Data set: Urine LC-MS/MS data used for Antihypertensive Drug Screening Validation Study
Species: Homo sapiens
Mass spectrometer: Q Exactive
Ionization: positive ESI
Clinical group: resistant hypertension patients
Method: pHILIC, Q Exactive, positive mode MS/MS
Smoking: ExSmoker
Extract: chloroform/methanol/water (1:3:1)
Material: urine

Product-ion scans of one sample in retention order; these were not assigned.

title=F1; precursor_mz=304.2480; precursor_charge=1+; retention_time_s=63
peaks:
53.0025(6)
55.0544(14)
69.0700(83)
111.1164(100)
199.1685(12)
END

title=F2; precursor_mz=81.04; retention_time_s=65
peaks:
53.9978(45)
54.0343(100)
END

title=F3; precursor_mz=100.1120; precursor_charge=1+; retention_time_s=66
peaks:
55.0543(74)
58.0651(20)
76.0225(14)
83.0492(15)
83.0851(100)
100.1116(33)
END

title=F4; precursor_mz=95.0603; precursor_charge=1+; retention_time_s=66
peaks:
53.9978(100)
54.0343(82)
68.0497(8)
95.0601(47)
END

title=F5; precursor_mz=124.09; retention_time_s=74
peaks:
80.0499(6)
83.0608(21)
124.0863(100)
END

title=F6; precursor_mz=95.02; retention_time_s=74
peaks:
53.9978(100)
54.0343(73)
68.0497(8)
END

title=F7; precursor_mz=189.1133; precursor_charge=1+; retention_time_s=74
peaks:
62.9820(17)
64.9274(9)
66.0340(41)
69.9922(7)
84.0430(6)
107.0603(100)
119.9045(7)
144.8607(7)
148.0867(49)
189.1129(86)
END

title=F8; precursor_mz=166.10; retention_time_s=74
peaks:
59.0494(5)
73.0644(16)
83.0600(7)
124.0867(100)
166.0975(16)
END

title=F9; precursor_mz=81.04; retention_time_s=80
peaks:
53.9979(34)
54.0344(100)
END

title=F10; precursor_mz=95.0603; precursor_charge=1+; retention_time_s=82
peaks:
53.9978(100)
54.0343(73)
68.0497(8)
95.0601(55)
END

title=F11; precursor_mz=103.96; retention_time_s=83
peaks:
58.0656(100)
60.0810(10)
68.8977(5)
86.0604(11)
END

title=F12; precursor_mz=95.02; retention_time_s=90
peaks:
53.9978(100)
54.0343(74)
67.0289(4)
68.0497(9)
END

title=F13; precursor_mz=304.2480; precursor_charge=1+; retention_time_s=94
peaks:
53.0025(5)
55.0545(10)
69.0701(69)
111.1165(100)
199.1685(13)
END

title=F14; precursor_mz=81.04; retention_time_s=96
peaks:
53.9978(33)
54.0343(100)
END

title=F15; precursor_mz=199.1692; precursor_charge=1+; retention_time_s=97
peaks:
53.0023(8)
55.0544(12)
69.0701(100)
83.0851(3)
111.1164(68)
158.1550(10)
END

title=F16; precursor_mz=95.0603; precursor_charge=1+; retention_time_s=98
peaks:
53.9977(100)
54.0343(84)
68.0497(9)
95.0601(43)
END

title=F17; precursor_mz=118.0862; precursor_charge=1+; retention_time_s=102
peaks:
58.0656(40)
58.9948(2)
59.0732(20)
95.0856(2)
118.0860(100)
END

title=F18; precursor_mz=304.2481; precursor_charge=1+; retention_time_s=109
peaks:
53.0024(6)
55.0544(10)
69.0701(69)
83.0851(3)
111.1165(100)
199.1683(12)
END

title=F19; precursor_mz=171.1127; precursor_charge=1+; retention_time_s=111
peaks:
55.0543(8)
57.0574(9)
72.0447(18)
84.0810(7)
89.0709(12)
108.0805(8)
125.1078(100)
171.1135(77)
END

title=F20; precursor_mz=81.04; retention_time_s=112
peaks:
53.9978(37)
54.0343(100)
END

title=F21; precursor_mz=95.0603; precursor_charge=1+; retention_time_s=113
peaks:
53.9978(100)
54.0343(67)
68.0497(7)
95.0600(36)
END

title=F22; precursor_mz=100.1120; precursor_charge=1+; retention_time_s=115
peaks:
55.0547(80)
56.0402(11)
58.0290(18)
58.0655(22)
62.9033(12)
82.0653(22)
83.0856(100)
100.1125(63)
END

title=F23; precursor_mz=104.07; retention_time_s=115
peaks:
58.0652(100)
60.0810(13)
62.9819(8)
104.0702(25)
END

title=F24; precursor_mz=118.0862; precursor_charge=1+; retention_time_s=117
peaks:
58.0653(39)
59.0732(20)
59.9813(2)
71.0805(2)
118.0861(100)
END

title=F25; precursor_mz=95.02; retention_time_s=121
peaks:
53.9978(100)
54.0343(72)
68.0497(4)
END

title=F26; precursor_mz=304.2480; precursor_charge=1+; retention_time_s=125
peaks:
53.0023(6)
55.0544(15)
69.0700(83)
83.0851(4)
111.1164(100)
199.1683(12)
END

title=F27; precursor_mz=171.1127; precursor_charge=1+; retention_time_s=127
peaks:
55.0543(9)
57.0576(12)
72.0447(19)
84.0803(9)
89.0708(9)
125.1078(100)
171.1136(76)
END

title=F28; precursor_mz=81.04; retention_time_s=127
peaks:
53.9978(35)
54.0342(100)
END

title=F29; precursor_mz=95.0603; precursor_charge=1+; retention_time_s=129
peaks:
53.9978(100)
54.0343(85)
67.0289(3)
95.0601(40)
END

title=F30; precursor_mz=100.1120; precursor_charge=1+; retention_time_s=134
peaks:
55.0543(100)
58.0651(15)
69.0101(13)
82.0653(16)
83.0492(17)
83.0851(93)
100.1115(57)
END
